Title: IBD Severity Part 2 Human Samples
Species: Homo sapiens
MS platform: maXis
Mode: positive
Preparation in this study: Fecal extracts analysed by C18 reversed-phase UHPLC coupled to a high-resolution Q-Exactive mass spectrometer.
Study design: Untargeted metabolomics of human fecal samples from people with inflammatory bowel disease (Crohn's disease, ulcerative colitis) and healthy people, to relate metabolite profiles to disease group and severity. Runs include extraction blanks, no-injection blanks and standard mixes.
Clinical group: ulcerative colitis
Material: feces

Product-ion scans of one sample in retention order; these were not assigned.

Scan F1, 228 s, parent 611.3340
  [608.312,100]
  [608.818,58]
  [133.084,41]
  [269.135,31]
  [89.059,29]
  [595.266,24]
  [217.103,24]
  [609.324,21]
  [305.158,17]
  [156.071,17]
  [394.177,16]

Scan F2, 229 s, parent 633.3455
  [633.339,100]
  [630.829,15]
  [587.248,9]
  [630.328,9]
  [625.847,8]
  [631.172,7]
  [136.078,6]
  [319.175,5]
  [407.054,5]

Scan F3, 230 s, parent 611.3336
  [608.314,100]
  [608.816,60]
  [133.085,34]
  [609.252,19]
  [609.307,16]
  [327.200,15]
  [239.146,14]
  [95.048,14]
  [609.154,13]
  [230.113,12]
  [338.271,12]
  [177.108,11]
  [135.038,11]
  [447.111,10]
  [112.043,10]
  [89.060,10]
  [319.166,10]
  [191.075,10]
  [450.025,10]
  [477.217,10]
  [605.479,10]
  [499.213,10]

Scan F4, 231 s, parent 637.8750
  [227.175,100]
  [326.243,63]
  [199.181,60]
  [634.341,47]
  [425.309,21]
  [228.180,21]
  [634.840,17]
  [199.144,17]
  [213.161,16]
  [327.249,16]
  [588.377,15]
  [489.303,15]
  [136.075,14]
  [425.715,12]
  [390.235,12]
  [344.184,12]
  [86.096,11]
  [312.232,11]
  [426.317,10]
  [426.719,10]
  [524.784,10]
  [200.183,10]

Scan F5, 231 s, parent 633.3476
  [630.329,100]
  [227.176,66]
  [326.244,50]
  [630.834,48]
  [631.335,41]
  [199.180,26]
  [89.059,25]
  [243.118,18]
  [631.830,14]
  [622.011,11]
  [155.080,10]
  [494.469,10]
  [350.209,10]
  [425.316,9]
  [475.252,9]
  [525.285,9]
  [541.796,9]
  [516.670,9]
  [344.183,9]
  [358.160,9]
  [362.211,9]
  [301.123,8]

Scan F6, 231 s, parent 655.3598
  [655.351,100]
  [652.343,16]
  [652.842,15]
  [653.338,7]
  [653.849,7]
  [653.218,7]
  [631.171,7]
  [653.276,6]
  [177.112,6]
  [494.697,6]
  [622.024,6]
  [305.160,5]
  [630.202,5]
  [389.074,5]
  [437.235,5]
  [653.739,5]
  [572.000,5]
  [577.183,5]

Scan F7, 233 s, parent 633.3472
  [633.338,100]
  [630.335,10]
  [227.175,8]
  [630.830,6]
  [89.059,5]
  [631.330,4]
  [199.180,4]
  [261.127,4]
  [326.246,3]
  [556.128,3]
  [133.090,3]
  [631.277,3]
  [166.068,2]
  [630.271,2]
  [376.219,2]
  [239.148,2]
  [125.059,2]
  [375.200,2]
  [177.111,2]
  [287.148,2]
  [416.268,2]
  [393.213,2]

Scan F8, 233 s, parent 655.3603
  [655.351,100]
  [652.342,16]
  [652.847,13]
  [133.085,9]
  [89.057,6]
  [653.344,5]
  [331.178,4]
  [622.029,4]
  [652.771,4]
  [229.148,4]
  [653.212,3]
  [283.174,3]
  [562.313,3]
  [287.149,3]
  [653.273,3]
  [375.196,3]
  [349.183,3]
  [556.954,3]
  [155.076,2]
  [652.288,2]
  [398.283,2]
  [411.245,2]

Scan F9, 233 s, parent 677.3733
  [677.366,100]
  [674.353,15]
  [674.852,14]
  [229.151,8]
  [349.180,6]
  [371.224,6]
  [341.154,4]
  [90.975,4]
  [231.101,4]
  [675.370,4]
  [136.077,4]
  [226.951,4]
  [563.769,4]

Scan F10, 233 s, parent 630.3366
  [133.086,100]
  [89.059,74]
  [181.049,41]
  [229.147,37]
  [239.151,37]
  [177.115,36]
  [201.116,35]
  [229.122,32]
  [215.141,32]
  [217.109,30]
  [627.253,28]
  [243.123,26]
  [303.197,25]
  [355.051,25]
  [602.780,25]
  [367.173,23]
  [424.901,22]

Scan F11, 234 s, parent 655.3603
  [655.351,100]
  [652.343,15]
  [652.845,14]
  [133.086,6]
  [653.344,4]
  [349.177,3]
  [177.111,2]
  [653.835,2]
  [482.261,2]
  [652.285,2]
  [622.005,2]
  [111.042,2]
  [120.082,2]
  [412.318,2]
  [185.161,1]
  [366.058,1]
  [581.644,1]
  [234.950,1]
  [287.149,1]
  [514.077,1]
  [419.233,1]

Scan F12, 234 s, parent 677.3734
  [677.366,100]
  [674.862,19]
  [674.346,13]
  [133.085,9]
  [89.059,9]
  [177.108,8]
  [675.360,7]
  [622.038,6]
  [451.220,6]
  [497.417,6]
  [452.211,5]
  [525.286,5]
  [155.068,5]
  [674.300,5]
  [483.500,5]
  [493.405,4]

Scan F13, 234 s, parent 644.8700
  [333.063,100]
  [133.086,98]
  [177.112,34]
  [261.132,32]
  [305.155,28]
  [481.257,23]
  [349.177,23]
  [217.108,21]
  [393.211,21]
  [414.280,21]
  [89.060,17]
  [643.322,15]
  [335.060,15]
  [594.324,14]
  [334.065,13]
  [578.520,12]
  [588.765,12]
  [622.027,12]
  [201.054,11]

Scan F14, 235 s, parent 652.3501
  [652.343,100]
  [341.149,65]
  [133.085,43]
  [349.180,36]
  [221.136,36]
  [312.230,35]
  [436.119,29]
  [650.332,26]
  [230.110,25]
  [177.111,25]
  [371.159,25]
  [604.328,25]
  [301.091,24]
  [412.319,24]
  [560.836,24]
  [263.138,24]
  [89.059,23]
  [617.189,23]
  [375.197,23]
  [261.134,23]
  [305.158,21]
  [622.028,21]

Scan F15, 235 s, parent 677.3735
  [677.365,100]
  [674.359,13]
  [675.358,9]
  [674.858,9]
  [133.085,4]
  [177.110,3]
  [451.212,2]
  [89.060,2]
  [622.030,2]
  [666.872,2]
  [375.194,2]
  [675.198,2]
  [342.153,2]
  [592.124,2]
  [327.202,2]
  [481.268,2]
  [117.089,1]
  [86.096,1]
  [427.123,1]
  [657.134,1]
  [371.227,1]
  [113.052,1]

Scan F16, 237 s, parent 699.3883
  [699.379,100]
  [696.372,20]
  [696.873,14]
  [133.085,10]
  [644.013,7]
  [697.869,5]
  [697.328,5]
  [89.060,5]
  [177.109,3]
  [463.268,3]
  [586.083,3]
  [492.060,3]
  [688.882,3]
  [129.069,3]
  [444.172,3]
  [578.482,3]
  [514.911,2]

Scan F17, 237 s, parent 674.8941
  [133.085,100]
  [177.112,72]
  [89.059,57]
  [622.024,51]
  [95.048,48]
  [309.111,34]
  [375.207,30]
  [178.115,30]
  [143.072,28]
  [87.044,27]
  [349.189,25]
  [350.179,24]
  [301.007,22]

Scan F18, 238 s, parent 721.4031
  [721.394,100]
  [133.084,22]
  [718.388,16]
  [718.886,13]
  [89.059,10]
  [700.350,8]
  [177.112,8]
  [699.716,8]
  [719.373,7]
  [602.258,7]
  [331.174,7]
  [374.123,7]
  [574.118,6]
  [463.246,6]
  [662.235,6]
  [418.188,6]
  [529.196,6]
  [367.034,6]
  [415.251,6]

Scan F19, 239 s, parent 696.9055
  [133.085,100]
  [89.059,97]
  [155.070,72]
  [239.147,49]
  [177.117,46]
  [116.069,44]
  [350.188,44]
  [579.483,42]
  [137.059,41]
  [179.132,40]
  [303.174,39]
  [349.188,38]
  [357.096,37]
  [594.062,37]
  [682.493,37]

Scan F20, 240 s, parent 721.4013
  [718.376,100]
  [718.887,89]
  [133.085,52]
  [719.392,38]
  [177.109,33]
  [89.059,32]
  [719.894,21]
  [122.026,18]
  [327.198,18]
  [131.068,17]
  [219.121,16]
  [620.038,15]
  [569.324,14]
  [525.279,14]
  [463.255,13]
  [349.177,12]
  [503.291,12]
  [504.671,12]
  [226.946,11]
  [613.348,11]

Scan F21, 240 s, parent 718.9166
  [133.086,100]
  [177.112,64]
  [89.062,57]
  [107.070,51]
  [217.101,40]
  [87.039,36]
  [265.164,36]
  [358.200,36]
  [492.246,35]
  [661.305,34]
  [371.227,33]

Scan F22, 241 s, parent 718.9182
  [133.087,100]
  [89.060,70]
  [243.126,44]
  [87.044,27]
  [228.133,27]
  [202.109,24]
  [622.026,24]
  [111.042,24]
  [239.147,24]
  [305.161,23]
  [221.138,23]
  [716.239,22]
  [460.263,21]
  [577.462,21]

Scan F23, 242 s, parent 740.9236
  [303.168,100]
  [133.084,36]
  [644.008,29]
  [327.203,26]
  [180.096,24]
  [738.683,22]
  [421.092,22]
  [451.200,22]
  [177.114,21]
  [644.047,21]
  [89.059,20]
  [265.162,20]
  [304.184,19]
  [442.180,19]
  [680.599,19]
  [493.108,18]

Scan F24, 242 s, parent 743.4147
  [743.404,100]
  [303.168,17]
  [740.395,12]
  [740.898,11]
  [133.086,8]
  [89.060,7]
  [644.009,7]
  [741.385,6]
  [177.110,5]
  [442.197,4]
  [229.154,4]
  [713.238,3]
  [180.101,3]
  [226.946,3]
  [302.155,3]
  [671.553,3]
  [741.308,3]
  [326.216,2]
  [657.373,2]
  [223.153,2]
  [143.125,2]
  [521.214,2]

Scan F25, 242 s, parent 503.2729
  [501.261,100]
  [501.595,99]
  [333.062,47]
  [156.078,45]
  [386.135,40]
  [432.150,36]
  [501.205,33]
  [239.025,31]

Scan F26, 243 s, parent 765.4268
  [765.418,100]
  [401.205,25]
  [502.253,12]
  [762.422,10]
  [116.070,9]
  [763.443,8]
  [133.088,8]
  [644.009,7]
  [631.295,7]
  [511.224,7]
  [762.908,7]
  [590.285,7]
  [702.372,7]
  [763.918,6]
  [481.271,6]
  [189.123,5]
  [402.210,5]
  [707.806,4]
  [213.085,4]
  [619.270,4]
  [645.606,4]
  [173.086,4]

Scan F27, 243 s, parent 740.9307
  [133.085,100]
  [89.059,63]
  [644.006,52]
  [155.066,38]
  [303.171,36]
  [177.112,32]
  [426.239,31]
  [534.861,30]
  [739.340,26]

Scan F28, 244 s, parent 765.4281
  [765.418,100]
  [762.407,22]
  [401.206,19]
  [644.018,19]
  [133.086,17]
  [762.924,11]
  [284.124,10]
  [424.188,10]
  [763.410,7]
  [177.108,7]
  [631.096,7]
  [213.083,6]
  [226.955,5]
  [632.277,5]
  [763.885,5]
  [762.353,5]
  [116.069,5]
  [137.061,5]
  [491.713,5]
  [171.116,5]

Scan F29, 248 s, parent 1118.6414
  [1118.627,100]
  [531.257,79]
  [532.259,28]
  [694.323,24]
  [588.378,9]
  [793.392,8]
  [972.560,5]
  [695.321,5]
  [533.261,4]
  [871.515,4]
  [589.378,4]
  [685.438,3]
  [425.314,3]
  [794.398,3]

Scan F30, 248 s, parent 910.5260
  [910.520,100]
  [80.948,5]
  [521.228,5]
  [181.055,4]
  [622.029,4]
  [708.056,4]
